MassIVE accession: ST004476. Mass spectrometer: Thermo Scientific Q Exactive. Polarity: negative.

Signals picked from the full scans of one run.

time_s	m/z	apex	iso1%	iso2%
106	92.975	2.6e5	-	-
107	129.032	1.5e5	-	-
112	273.127	4.7e5	27	-
112	98.981	2.0e5	-	-
113	498.930	1.7e5	-	-
113	100.978	1.2e5	-	-
113	289.057	1.2e5	-	-
113	489.277	3.1e5	32	-
113	259.111	2.4e5	29	-
114	148.952	1.2e5	-	-
114	100.913	1.1e5	-	-
114	82.954	1.1e5	-	-
115	102.950	1.2e5	-	-
115	243.069	1.3e5	-	-
115	259.064	1.8e5	-	-
115	315.109	1.5e5	36	-
116	473.282	9.3e5	30	-
116	607.094	3.3e5	-	-
116	439.112	2.6e5	20	-
116	321.210	1.9e5	-	-
116	279.163	1.5e5	-	-
116	98.981	3.0e5	-	-
116	671.107	2.2e5	-	-
116	239.997	1.6e5	-	-
116	289.129	1.3e5	28	-
116	217.976	1.3e5	-	-
117	305.049	2.6e5	-	-
117	273.991	2.6e5	-	-
117	295.111	3.4e5	30	-
117	201.004	1.3e5	-	-
117	349.130	1.2e5	-	-
117	340.203	5.0e5	-	-
117	543.082	2.6e5	-	-
118	290.083	1.5e5	26	-
118	341.195	1.1e5	-	-
119	250.145	6.0e5	-	-
119	271.994	3.9e5	-	-
119	479.069	2.4e5	-	-
119	281.124	2.4e5	-	-
119	373.169	1.2e5	-	-
119	209.085	1.6e5	-	-
119	105.920	1.5e5	-	-
119	281.059	4.3e5	33	-
119	484.172	3.5e5	-	-
119	187.007	3.2e5	-	-
119	309.174	2.2e5	18	-
119	212.002	1.4e5	-	-
119	309.127	1.2e5	-	-
120	296.064	2.5e5	-	-
120	93.034	1.9e5	-	-
120	283.110	1.7e5	-	-
120	183.004	1.7e5	-	-
121	298.156	4.2e5	-	-
121	158.901	1.4e5	-	-
121	279.127	1.9e5	-	-
121	182.009	1.5e5	-	-
121	315.136	1.8e5	-	-
122	178.880	2.0e5	-	-
122	316.134	1.3e5	-	-
122	277.040	1.5e5	-	-
122	230.997	1.3e5	-	-
122	277.336	1.2e5	-	-
123	293.195	7.7e5	-	-
123	353.200	5.0e5	21	-
123	841.501	3.9e5	53	22
123	839.486	3.0e5	57	-
123	367.216	2.1e5	-	-
123	281.143	1.7e5	-	-
123	316.116	1.5e5	48	-
123	277.032	1.2e5	-	-
123	293.205	2.3e5	-	-
123	296.119	1.7e5	-	-
123	122.025	1.2e5	-	-
123	116.959	1.6e5	-	-
124	246.075	2.7e5	36	-
124	107.956	1.2e5	-	-
124	79.954	1.3e5	-	-
124	230.013	5.8e5	10	-
124	79.956	3.8e5	-	-
124	817.501	2.1e5	-	-
124	308.119	1.6e5	-	-
124	275.169	1.5e5	-	-
124	569.391	1.5e5	42	-
124	294.199	1.4e5	-	-
124	361.166	1.3e5	-	-
124	555.375	1.3e5	-	-
124	236.096	1.2e5	-	-
124	323.106	1.1e5	-	-
125	339.184	6.9e5	15	17
125	314.975	3.7e5	11	-
125	297.127	1.8e5	-	-
125	451.149	1.2e5	-	-
125	161.986	1.2e5	-	-
125	300.637	2.8e5	44	-
125	434.237	1.7e5	-	-
126	132.057	1.7e5	-	-
126	188.905	8.2e5	-	-
126	243.992	1.4e5	-	-
127	293.630	8.4e5	34	-
127	432.221	6.6e5	31	-
127	305.179	5.1e5	-	-
127	222.897	3.1e5	-	-
127	286.116	3.1e5	-	-
127	239.013	2.5e5	-	-
127	287.619	1.9e5	-	-
127	249.153	1.8e5	-	-
127	193.072	1.2e5	-	-
127	287.124	7.4e5	-	-
127	160.897	4.5e5	-	-
127	217.017	3.0e5	-	-
127	284.606	2.4e5	30	-
127	171.968	1.5e5	-	-
127	120.901	3.1e5	-	-
127	164.891	1.5e5	-	-
127	122.025	1.2e5	-	-
127	118.904	9.0e5	-	-
127	162.894	4.4e5	-	-
127	123.020	1.3e5	-	-
128	116.907	8.8e5	-	-
128	174.986	7.6e5	-	-
128	224.894	3.2e5	-	-
128	186.064	2.2e5	-	-
128	247.082	3.7e5	28	-
128	259.969	1.3e5	-	-
128	356.190	1.1e5	-	-
129	280.622	5.9e5	-	-
129	290.083	4.2e5	30	-
129	280.612	2.7e5	34	-
129	127.981	1.2e5	-	-
129	112.948	1.5e5	-	-
130	203.002	4.4e5	-	-
130	309.624	1.9e5	-	-
130	249.077	1.9e5	-	-
130	239.129	1.5e5	-	-
130	119.976	4.8e5	-	-
130	281.124	2.5e5	-	-
130	255.088	2.2e5	22	-
130	277.598	1.6e5	30	-
130	278.073	1.5e5	27	-
130	354.174	1.2e5	-	-
131	300.619	5.2e5	42	-
131	497.167	2.2e5	30	34
131	299.611	2.0e5	35	-
131	307.627	1.6e5	-	-
131	181.992	1.2e5	-	-
132	293.612	2.1e5	31	-
132	126.953	2.0e5	-	-
132	334.902	1.4e5	-	-
132	475.181	6.7e5	26	-
132	321.210	5.7e5	19	-
132	207.012	4.9e5	10	-
132	241.072	4.7e5	35	-
132	281.575	1.7e5	-	-
133	139.007	6.6e5	-	-
133	185.028	4.4e5	-	-
133	193.090	2.9e5	-	-
133	324.114	1.5e5	33	-
133	234.064	1.2e5	-	-
134	199.007	1.8e5	-	-
134	84.951	2.4e5	-	-
134	311.106	1.8e5	31	-
135	82.954	6.4e5	-	-
135	301.627	2.5e5	-	-
135	137.024	2.5e5	-	-
135	308.635	2.3e5	39	-
135	79.957	1.7e5	-	-
135	527.268	1.9e5	36	-
135	325.311	1.5e5	-	-
135	271.228	1.5e5	-	-
135	471.149	1.5e5	-	-
135	339.327	1.3e5	-	-
136	124.991	7.8e5	-	-
136	160.914	1.6e5	-	-
136	396.348	1.4e5	-	-
136	315.132	1.3e5	-	-
137	357.280	4.3e5	-	-
137	208.976	3.1e5	-	-
137	355.264	3.0e5	25	-
137	363.327	2.5e5	29	-
137	333.279	1.7e5	-	-
137	277.145	1.7e5	-	-
137	360.200	4.0e5	24	-
137	337.311	2.9e5	30	-
137	614.207	2.9e5	33	-
137	115.007	2.3e5	-	-
137	231.549	2.1e5	-	-
137	316.633	2.0e5	-	-
137	79.957	1.8e5	-	-
137	650.279	1.3e5	-	-
137	276.095	1.4e5	-	-
137	359.295	1.2e5	-	-
138	153.981	7.2e5	-	-
138	96.960	5.2e5	-	-
138	512.267	1.2e5	-	-
138	166.016	2.0e5	-	-
138	122.025	1.2e5	-	-
138	348.141	1.2e5	-	-
138	295.264	5.6e5	-	-
138	275.594	5.5e5	-	-
138	273.186	4.1e5	-	-
